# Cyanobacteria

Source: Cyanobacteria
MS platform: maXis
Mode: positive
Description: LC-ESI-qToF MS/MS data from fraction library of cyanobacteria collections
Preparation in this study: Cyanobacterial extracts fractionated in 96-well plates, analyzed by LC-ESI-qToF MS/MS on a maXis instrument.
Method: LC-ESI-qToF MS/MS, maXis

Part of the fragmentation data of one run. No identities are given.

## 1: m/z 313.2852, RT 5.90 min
311.2899 85
283.1435 86
272.1119 98
240.2397 81
232.9332 78
221.0665 86
147.0313 100
128.1188 85
125.0603 80
109.1023 88

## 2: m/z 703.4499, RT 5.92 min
701.3745 100
644.1874 82
617.2795 89
526.2289 86
390.3116 83
281.1311 89
276.0490 83
208.1240 83
170.0493 85
165.1313 85

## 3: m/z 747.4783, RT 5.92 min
576.5083 68
575.4922 76
512.2260 69
499.2563 68
421.2325 81
372.1089 68
358.2023 76
301.1803 85
301.1320 100
147.0892 65

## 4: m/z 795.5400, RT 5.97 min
779.5771 82
703.6099 96
558.2894 81
419.1981 79
393.0249 91
355.2025 88
282.1696 86
281.1910 79
250.2462 100
145.1070 89

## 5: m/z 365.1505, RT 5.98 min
327.1885 62
289.0677 58
286.3098 62
285.1090 72
261.2156 66
229.9146 65
211.1059 70
159.1183 84
158.9627 100
157.1039 59

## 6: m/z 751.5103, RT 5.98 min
747.4539 100
598.7938 72
575.5043 92
497.7451 91
437.2764 77
339.1806 71
313.2737 75
267.1609 77
254.1334 72
245.1970 71

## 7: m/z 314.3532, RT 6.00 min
253.2061 70
245.1099 75
237.1772 68
237.1526 100
161.8006 75
149.0312 71
136.0847 70
120.1116 68
117.0689 65
109.0649 62

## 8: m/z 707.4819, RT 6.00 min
672.3914 75
671.3701 98
629.3992 94
627.2504 100
608.8189 80
307.1603 72
228.2009 75
227.1139 74
205.0120 74
143.0837 78

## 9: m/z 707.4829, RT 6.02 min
639.0850 72
514.3218 58
421.2295 64
371.1569 93
352.7163 60
352.2343 58
331.2121 60
315.1002 58
301.1798 59
226.9557 100

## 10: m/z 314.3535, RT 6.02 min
281.1308 75
278.1558 98
275.1255 80
274.2825 100
272.1509 100
235.1340 81
157.0963 81
155.9734 78
147.1180 75
135.0488 81

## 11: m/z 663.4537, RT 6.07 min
513.3250 100
512.3127 100
461.2843 75
373.1723 77
370.0916 82
343.0212 80
315.1283 78
299.1646 75
295.6962 83
103.0824 80

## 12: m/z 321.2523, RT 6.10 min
319.1484 32
318.6850 39
300.7169 38
293.0532 53
275.1496 42
266.1442 100
191.0224 37
162.9739 56
147.0285 36
119.0016 33

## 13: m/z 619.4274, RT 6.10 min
524.7816 77
424.1053 77
419.2314 79
344.2162 81
327.2516 100
321.2411 91
271.1699 74
266.1465 80
213.1258 73
138.0906 84

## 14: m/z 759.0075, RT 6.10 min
515.3190 5
514.3075 4
513.8107 9
513.3132 22
512.8112 55
512.3090 100
431.7862 8
431.2842 15
267.1496 4
266.1443 11

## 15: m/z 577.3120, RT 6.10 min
575.3696 100
532.2870 40
531.2783 39
516.3276 15
470.2130 11
355.2297 11
295.1922 13
199.0246 14
158.9954 30
98.9756 10

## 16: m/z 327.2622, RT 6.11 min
313.2698 100
289.2094 30
280.1470 28
265.8642 30
239.2370 76
221.2288 28
199.0404 27
189.0064 28
139.1379 30
107.0848 36

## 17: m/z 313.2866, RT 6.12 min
311.3169 35
310.6852 35
266.1433 33
257.2411 100
254.2279 39
239.2357 77
179.1811 31
156.0377 39
95.0840 33
90.1002 39

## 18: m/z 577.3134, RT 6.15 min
575.3752 100
532.2855 26
531.2827 71
374.0946 11
355.2126 16
331.2303 11
295.1910 20
294.7038 12
276.0577 11
158.9939 20

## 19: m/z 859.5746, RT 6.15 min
855.5715 73
826.4731 100
707.3498 58
515.3092 90
443.2755 57
403.1646 78
392.1206 77
308.2133 65
239.1695 56
136.1236 72

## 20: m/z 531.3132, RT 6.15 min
529.2624 100
516.3170 74
493.8748 70
492.2354 67
464.7775 93
424.9820 70
331.2075 67
306.9673 67
196.9427 73
165.1254 67

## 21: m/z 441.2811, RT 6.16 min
439.2872 88
438.7618 81
367.2211 72
343.1862 67
331.0807 64
266.0681 77
219.0964 75
217.0920 68
208.0657 100
161.0642 75

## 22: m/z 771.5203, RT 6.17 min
714.3853 62
708.7051 60
515.2998 94
513.3051 79
377.1994 65
275.1524 67
227.2009 100
195.0003 100
145.1280 65
131.0883 64

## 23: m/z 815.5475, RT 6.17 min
755.5140 27
661.1346 33
516.3242 46
515.3167 100
485.3713 28
481.2893 28
309.1839 26
269.1281 29
232.1369 27
162.1013 32

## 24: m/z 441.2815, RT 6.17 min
439.3045 92
415.2209 81
398.1691 77
397.7681 97
292.1334 89
271.1660 77
266.1427 97
192.1654 100
177.1090 74
156.0549 98

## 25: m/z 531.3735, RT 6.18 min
529.8320 69
529.3118 56
467.2535 100
370.1748 52
353.0889 54
273.1424 47
215.1026 46
209.0370 53
193.1599 46
177.1117 52

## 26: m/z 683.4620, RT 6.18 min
681.4257 72
650.3817 62
538.2784 74
309.2132 100
292.1368 67
286.3122 69
257.2383 63
255.2250 94
227.2011 69
152.9849 67

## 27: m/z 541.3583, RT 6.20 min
539.3202 100
539.2726 67
538.3305 56
512.0068 47
508.7338 47
508.0069 51
434.8017 45
384.8635 46
259.1567 37
159.0774 37

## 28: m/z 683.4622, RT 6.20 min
681.3931 60
531.3239 65
525.8126 100
438.2362 62
435.7151 57
371.2205 60
371.1562 65
199.1495 69
171.0594 57
133.1079 62

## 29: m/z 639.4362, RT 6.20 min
595.3820 52
525.3224 53
513.0296 50
487.8249 49
329.1686 100
323.1403 77
224.1473 49
199.0931 79
149.0256 48
109.0601 48

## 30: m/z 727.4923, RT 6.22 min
683.2777 63
643.0347 68
641.3300 92
434.4691 71
415.0902 90
391.1900 63
336.1359 100
313.2750 76
245.1355 98
172.0888 64

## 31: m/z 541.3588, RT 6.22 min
539.3231 100
538.3333 43
523.8039 43
498.5033 47
442.1227 42
373.7164 42
329.1670 42
323.8127 41
183.0424 43
70.9862 50

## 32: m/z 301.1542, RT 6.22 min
299.2027 47
299.1628 39
279.1507 100
271.1325 30
261.0480 40
240.9819 28
190.0466 27
130.9969 29
103.0213 29
98.9755 28

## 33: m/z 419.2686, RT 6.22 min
417.2500 100
416.7450 36
416.2388 36
343.1704 36
335.1237 48
327.0222 45
227.2025 56
205.1246 36
174.0733 37
98.9695 35

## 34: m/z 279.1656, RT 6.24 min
277.1769 14
205.0845 27
205.0190 8
174.0233 8
173.0089 9
156.0365 30
150.0247 14
149.0213 100
147.0292 17
130.9993 17

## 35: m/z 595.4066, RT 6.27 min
593.0575 65
575.5010 100
521.9382 53
516.3337 52
339.2920 61
337.2661 60
313.2688 90
235.0900 50
228.2144 50
165.1122 51

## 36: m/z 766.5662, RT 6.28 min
602.8242 54
590.5739 65
468.2537 52
343.2774 51
277.1459 51
275.0494 53
262.2535 100
235.0655 51
202.0833 53
167.1077 56

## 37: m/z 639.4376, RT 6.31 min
620.5718 33
567.3071 35
554.2933 74
553.2935 100
375.1884 33
359.2080 36
271.1482 28
215.0976 28
178.1189 27
127.0328 33

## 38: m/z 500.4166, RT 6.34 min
497.3911 16
482.3852 15
358.1920 15
357.1570 12
237.1473 14
236.1483 100
226.9408 12
189.1286 13
166.0879 13
144.1009 18

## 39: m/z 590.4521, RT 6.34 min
575.4932 39
573.4016 100
451.2032 33
447.2425 39
379.2807 42
313.2707 42
311.2483 32
301.1375 38
291.2374 32
190.1014 38

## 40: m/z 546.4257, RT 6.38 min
544.3389 62
542.9794 58
530.3646 53
529.3713 100
397.7671 44
301.1412 53
213.9681 58
199.0984 42
178.1218 44
143.0732 54

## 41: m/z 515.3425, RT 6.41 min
501.3327 27
357.2994 99
340.2874 22
339.2862 98
283.2563 25
265.2513 100
247.2422 29
151.1462 25
135.1185 42
121.1014 26

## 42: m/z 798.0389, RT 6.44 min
795.4552 7
540.8433 5
539.3313 27
538.8257 65
538.3243 100
457.7969 8
457.3050 10
397.1940 7
313.2725 6
279.1535 20

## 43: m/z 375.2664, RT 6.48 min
373.2663 60
342.6986 85
301.1371 62
295.2293 100
295.1643 65
279.1510 78
209.1314 62
177.0980 74
123.1107 65
115.0827 65

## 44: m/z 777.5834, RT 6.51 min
747.6827 48
733.4019 49
497.3119 100
473.3012 46
464.2785 47
386.1874 43
376.1401 46
267.1299 50
203.0604 45
127.0367 43

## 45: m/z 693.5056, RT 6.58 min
691.4166 100
638.0650 85
613.4191 85
412.1475 75
407.1047 74
385.1729 89
375.2455 78
341.1986 78
221.1388 82
121.1073 89

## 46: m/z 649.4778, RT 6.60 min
647.3754 100
515.3298 82
434.2158 81
341.1455 81
307.1475 69
201.1676 73
182.1226 74
165.1274 68
163.1133 73
147.0227 76

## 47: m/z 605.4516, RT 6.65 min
603.2979 73
541.3332 100
427.3390 63
381.3021 82
359.3155 54
331.2245 88
307.2280 50
225.0925 50
194.1232 50
177.1139 49

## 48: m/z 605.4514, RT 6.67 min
602.4283 36
571.3727 39
541.3322 47
469.8353 38
454.1460 38
381.2939 37
301.1384 100
291.1674 38
229.0870 38
218.9543 38

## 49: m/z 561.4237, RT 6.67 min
559.3869 94
483.8149 83
297.2845 84
288.9194 100
257.0397 89
220.9363 84
219.1517 89
200.1472 80
157.1035 83
135.0618 86

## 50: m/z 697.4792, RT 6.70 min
695.4475 63
695.3997 100
694.4852 48
693.4810 43
622.3286 55
257.1833 44
163.1134 39
159.1148 46
131.0903 45
117.0681 41

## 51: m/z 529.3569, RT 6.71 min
527.3265 100
441.8131 54
430.2318 57
401.6663 60
364.6541 55
288.1260 55
206.1262 59
186.1002 54
178.1191 54
95.0883 59

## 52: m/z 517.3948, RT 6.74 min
515.3173 100
439.7409 12
376.1905 12
359.3080 11
357.2994 35
339.2895 16
265.2493 31
263.1378 11
260.0574 11
116.8702 11

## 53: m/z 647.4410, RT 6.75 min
636.8848 49
467.3534 100
435.2412 47
414.9322 51
381.2757 57
313.1166 50
200.0488 54
188.1092 45
145.0965 49
133.0848 44

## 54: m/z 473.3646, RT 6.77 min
465.8146 77
441.2544 100
432.7242 64
428.1824 74
397.2510 98
378.1999 59
340.8552 70
289.1536 66
253.2219 76
237.1600 55

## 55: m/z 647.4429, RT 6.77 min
645.3915 66
605.5776 73
534.1752 79
508.2570 71
469.1623 86
347.2189 100
259.1625 65
253.2219 66
159.1398 77
133.1030 73

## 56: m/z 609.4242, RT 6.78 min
607.3948 43
574.4637 49
541.3319 100
534.9252 41
393.8590 41
339.3138 41
333.0523 43
321.1536 50
278.1139 42
271.9554 40

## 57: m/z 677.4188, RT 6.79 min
612.6946 66
603.2339 70
579.8253 64
541.3264 64
499.3411 66
493.2727 100
425.1791 69
367.0633 66
135.1172 68
91.0528 67

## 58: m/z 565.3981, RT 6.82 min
562.4042 100
542.5192 93
517.7141 95
429.3364 82
425.2330 85
369.8905 90
358.0489 90
209.1055 98
189.0848 79
183.0935 82

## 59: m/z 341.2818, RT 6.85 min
256.1346 95
254.1510 95
207.0974 100
180.0340 88
179.1033 95
165.1609 88
135.0781 79
127.0435 88
111.1147 98
103.0759 90

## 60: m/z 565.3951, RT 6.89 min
563.8773 87
531.8055 74
451.3221 72
441.1278 100
428.8794 69
385.2108 84
351.2659 69
312.2614 71
270.3208 81
215.1110 76

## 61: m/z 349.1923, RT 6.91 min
347.2640 37
347.2175 61
329.1989 28
301.1760 62
289.2173 22
271.3185 22
270.3156 100
221.1111 30
220.1427 36
176.0087 18

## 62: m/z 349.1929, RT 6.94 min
347.2675 40
347.2142 84
331.1489 33
285.9549 25
271.3142 55
270.3142 85
262.1526 56
261.1444 100
250.1535 25
249.1505 35

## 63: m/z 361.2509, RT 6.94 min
359.2179 100
341.3225 62
325.8431 62
315.1870 66
291.1371 62
227.0586 63
215.0584 68
204.8939 63
178.9196 63
117.0941 87

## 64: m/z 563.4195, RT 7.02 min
561.3922 17
401.3438 21
384.3349 32
383.3288 100
334.9655 9
293.0516 9
278.1737 9
226.9488 9
131.8684 9
129.0724 9

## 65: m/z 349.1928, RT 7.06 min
347.2143 92
321.1900 23
305.9832 21
304.1595 26
303.1591 29
270.3126 100
269.8794 21
131.0837 37
119.0859 23
95.0089 26

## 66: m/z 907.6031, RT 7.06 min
905.5051 100
904.5755 58
778.3904 58
718.2837 62
702.8730 73
607.2748 59
567.2758 57
405.1685 57
397.2559 65
282.0680 56

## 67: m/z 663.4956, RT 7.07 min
661.5085 83
607.4122 89
483.3737 91
481.2802 100
480.3551 83
431.2238 89
386.1882 87
313.2153 97
267.2572 92
224.1027 81

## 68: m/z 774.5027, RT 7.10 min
772.6372 83
772.4743 84
771.4672 100
739.4243 97
523.3267 86
337.2709 90
309.2408 93
283.1786 98
243.1464 86
196.0050 81

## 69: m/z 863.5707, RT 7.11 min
861.9374 73
860.5106 97
852.8236 66
796.9489 80
795.5338 86
702.9774 78
460.8503 69
421.3006 65
397.2474 66
351.2469 100

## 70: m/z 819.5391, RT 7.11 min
817.5038 61
741.9205 58
604.4327 59
577.5084 62
539.2814 100
503.3698 59
463.6914 69
353.2594 77
339.2865 84
313.2652 62

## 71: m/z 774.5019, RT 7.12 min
772.9718 53
727.9957 53
689.6860 56
521.4245 53
497.3076 94
495.2986 100
265.1625 51
240.2349 53
191.0383 56
159.1223 57

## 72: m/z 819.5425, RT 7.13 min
817.5059 100
696.8443 40
592.5031 32
543.2774 37
539.3035 47
527.8384 32
405.1922 32
313.2736 80
274.1394 31
265.2599 32

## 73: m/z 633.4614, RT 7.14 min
631.4140 100
306.2134 31
272.2086 37
268.1687 33
265.9702 31
264.9942 31
182.1229 37
158.9116 36
133.1078 37
71.0751 41

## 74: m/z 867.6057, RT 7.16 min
865.5126 100
863.5151 52
577.9770 48
547.3523 46
515.2540 48
505.3645 54
374.1830 46
339.2856 69
296.2055 50
278.0850 52

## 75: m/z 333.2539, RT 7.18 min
331.2146 67
327.1814 55
324.7023 51
309.1767 71
301.1097 49
299.2685 52
258.2757 100
240.8713 48
215.1464 61
183.1182 48

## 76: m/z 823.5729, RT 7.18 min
821.4984 66
819.4984 100
540.2935 91
539.2876 63
339.2916 94
323.1299 67
313.3036 68
271.0798 57
240.2386 65
203.1489 77

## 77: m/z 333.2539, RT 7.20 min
331.2128 56
294.1775 29
292.1661 32
291.1626 100
263.0121 31
254.1036 32
246.1378 32
246.0441 26
225.2152 26
106.9753 27

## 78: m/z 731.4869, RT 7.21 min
571.4163 57
536.2343 53
507.3607 100
481.3193 67
322.2501 61
313.2861 59
309.2934 52
270.1409 58
222.9957 56
206.1122 72

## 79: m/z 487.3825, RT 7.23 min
485.3224 82
485.2833 100
445.2422 68
346.1563 65
284.1374 74
283.2223 86
272.1728 71
221.1215 76
215.0119 71
204.1825 69

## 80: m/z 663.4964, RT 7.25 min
661.4155 81
642.3314 91
556.1071 83
528.2255 85
496.3052 83
284.2737 100
255.2279 83
193.8546 90
190.1237 91
135.0759 97

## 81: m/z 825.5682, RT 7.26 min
823.5260 100
676.4294 62
495.2946 87
356.2331 61
235.0934 64
229.1399 56
172.9909 58
145.1039 57
135.1153 58
112.0882 61

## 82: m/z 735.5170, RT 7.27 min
733.4594 79
733.3805 72
732.3665 86
731.9324 71
731.4216 100
596.4021 81
539.3311 68
435.2665 69
427.1273 68
309.2864 68

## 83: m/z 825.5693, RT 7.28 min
823.5153 52
572.3253 63
571.3035 64
539.2864 82
496.2936 79
495.2840 100
395.2434 52
335.2139 51
220.1312 51
151.0782 52

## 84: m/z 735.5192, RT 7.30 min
673.3739 88
611.7754 80
570.2611 71
446.9109 85
385.1720 74
298.0988 83
277.1762 71
193.1597 77
147.0956 100
137.1306 74

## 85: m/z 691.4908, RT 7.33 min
689.4360 58
617.3996 49
517.1940 49
505.2208 55
494.9893 49
363.4472 52
350.8910 100
226.9598 48
222.1021 56
205.0764 52

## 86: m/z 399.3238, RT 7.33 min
397.7627 100
397.2629 92
337.2097 46
319.1906 69
314.2304 52
280.1581 52
269.1377 45
234.0885 49
212.2486 48
175.1439 49

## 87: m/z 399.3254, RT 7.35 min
397.7606 63
397.3098 17
397.2603 100
357.1762 20
337.1996 26
321.1791 21
319.1916 29
313.2784 22
313.2097 18
296.1707 16

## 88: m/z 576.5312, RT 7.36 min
561.4036 77
559.2649 78
429.9351 75
305.2049 82
295.1270 100
253.1274 100
245.2223 83
228.9457 75
225.1673 87
171.1165 82

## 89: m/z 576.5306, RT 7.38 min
574.3969 8
443.8278 8
415.3555 8
399.3474 11
398.3485 13
397.3435 100
313.2713 8
175.1398 8
163.1491 7
133.1078 7

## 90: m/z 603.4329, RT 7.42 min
568.8412 100
423.2644 77
413.7055 69
411.3531 69
408.7015 69
374.2367 76
311.2452 73
274.2221 70
255.1168 77
224.0819 83

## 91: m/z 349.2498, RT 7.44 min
347.2146 17
332.2357 10
331.2269 14
262.1483 34
261.1441 100
259.2017 10
233.1508 12
220.1419 48
209.1108 11
135.0762 12

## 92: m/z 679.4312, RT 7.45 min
517.3465 33
496.2953 43
495.2878 100
425.1731 34
406.2390 30
322.2539 28
304.9064 28
280.2462 29
177.1090 33
105.0717 34

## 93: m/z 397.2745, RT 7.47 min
395.3653 100
383.4671 27
356.2105 31
337.2020 65
319.1927 36
313.1991 26
278.1366 27
267.2149 30
176.1514 26
156.0324 27

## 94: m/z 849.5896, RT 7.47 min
779.5422 100
778.5613 97
583.2608 72
493.2729 76
489.6904 77
327.0263 69
281.2497 66
281.0562 68
249.1601 73
209.1116 70

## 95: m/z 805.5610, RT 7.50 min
635.7963 91
617.4393 89
589.7915 100
493.3038 89
451.1913 89
362.1660 93
349.2326 87
317.1157 91
281.2464 96
228.1667 91

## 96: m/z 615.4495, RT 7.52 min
613.3410 88
395.3690 100
325.2724 69
309.1955 80
295.1751 67
276.1599 77
233.0777 69
179.0822 83
175.1097 75
173.1271 83

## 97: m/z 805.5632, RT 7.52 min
803.4827 100
802.4443 77
612.3170 53
589.3904 54
479.2217 64
403.1441 57
325.2222 53
287.1679 54
265.2504 62
90.9771 60

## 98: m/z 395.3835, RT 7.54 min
337.2020 81
320.1957 61
319.1931 100
185.1337 49
173.1306 59
159.1158 71
145.1048 79
143.0848 76
133.0979 49
105.0702 69

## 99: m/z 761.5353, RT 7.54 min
757.4791 78
730.5281 85
583.4462 75
583.4099 100
575.5532 87
257.2253 90
225.0540 78
173.0983 75
158.9645 75
125.0930 99

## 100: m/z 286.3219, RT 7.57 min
284.3315 100
284.2893 56
277.8362 46
268.3037 43
257.0405 50
233.0293 38
217.1799 41
209.1895 42
199.0653 39
179.1116 37

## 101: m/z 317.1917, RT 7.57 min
315.2222 85
280.2326 31
279.2297 100
262.1096 28
228.0917 34
215.1114 38
207.0621 28
146.0790 38
121.0968 36
110.9774 34

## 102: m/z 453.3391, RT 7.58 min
451.2986 100
451.2340 30
389.1783 33
323.2030 30
317.1748 34
315.1663 34
295.2370 32
193.1018 31
163.1037 31
158.9947 34

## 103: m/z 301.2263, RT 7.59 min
280.9195 79
269.2455 91
231.1736 98
199.1128 72
182.1365 85
165.0588 79
150.1355 74
147.1174 100
119.0859 86
95.0885 90

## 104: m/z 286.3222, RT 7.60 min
284.3269 100
284.2944 60
244.2340 78
235.0659 75
210.1951 64
196.1752 56
190.1155 66
163.1468 58
121.0967 62
107.0865 64

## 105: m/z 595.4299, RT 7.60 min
577.5189 17
576.5054 23
575.5009 39
337.2727 58
335.1873 21
318.1823 26
317.1781 100
314.2759 28
313.2722 71
311.2563 27

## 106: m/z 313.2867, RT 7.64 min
311.2540 100
285.1717 8
276.2765 7
273.1813 8
268.1723 8
225.1228 7
177.1010 7
158.9579 10
154.9728 7
141.1660 9

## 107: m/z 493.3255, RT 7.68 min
491.8026 75
491.3074 100
490.2918 83
481.7216 83
458.3167 99
415.6672 85
390.7542 78
379.2314 72
377.6750 75
362.7233 78

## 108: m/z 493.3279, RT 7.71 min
491.7805 57
491.3647 60
491.3171 100
490.3001 61
483.2429 54
458.3064 89
307.2677 86
288.9115 48
229.1629 66
135.0807 48

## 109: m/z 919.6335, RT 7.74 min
791.0074 74
789.9992 79
778.5352 67
677.9992 100
446.2382 67
442.1655 83
435.3582 72
400.9416 64
241.0597 69
155.0843 68

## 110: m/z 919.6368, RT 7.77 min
839.5139 72
789.9894 100
677.7913 72
315.0317 94
311.2074 62
226.9508 64
207.1249 60
200.9451 65
173.1239 63
100.0755 68

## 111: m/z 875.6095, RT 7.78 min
873.5927 84
873.5341 65
871.5715 100
834.4731 58
833.4805 65
820.7784 58
578.1978 64
577.2374 63
491.2598 58
489.3033 60

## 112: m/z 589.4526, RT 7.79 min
575.5088 94
411.3578 23
391.2657 24
339.2936 27
337.2712 100
313.2703 69
257.2414 20
245.2241 21
217.1564 26
199.1635 20

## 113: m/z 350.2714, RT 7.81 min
328.6913 54
314.2801 100
295.1917 98
295.1480 52
289.2256 55
241.1864 52
231.1429 49
223.0456 54
218.9873 49
131.0063 78

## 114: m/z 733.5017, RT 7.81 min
731.4172 100
721.2153 69
594.7126 67
567.8024 71
540.2332 73
498.9337 69
380.0262 76
368.2398 67
261.1438 86
150.9878 76

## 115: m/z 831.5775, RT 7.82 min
829.5325 96
752.5905 60
632.4541 60
499.2138 62
331.2109 62
309.1257 75
305.2158 60
289.1647 59
227.1999 100
149.0257 67

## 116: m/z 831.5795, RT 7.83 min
828.5198 82
827.6018 100
669.3879 72
596.0719 67
457.2991 73
421.1869 89
369.1567 68
304.8924 66
181.1200 70
181.0022 66

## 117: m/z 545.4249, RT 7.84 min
543.4478 84
543.3493 100
516.3210 56
505.2701 54
502.7636 54
481.3127 80
469.3446 64
328.7994 61
235.1269 83
162.9765 48

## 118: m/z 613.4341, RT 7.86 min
611.3077 91
411.3583 100
343.2336 98
278.0946 68
248.2374 83
223.0671 70
218.0869 70
206.8930 77
151.1491 70
144.0486 89
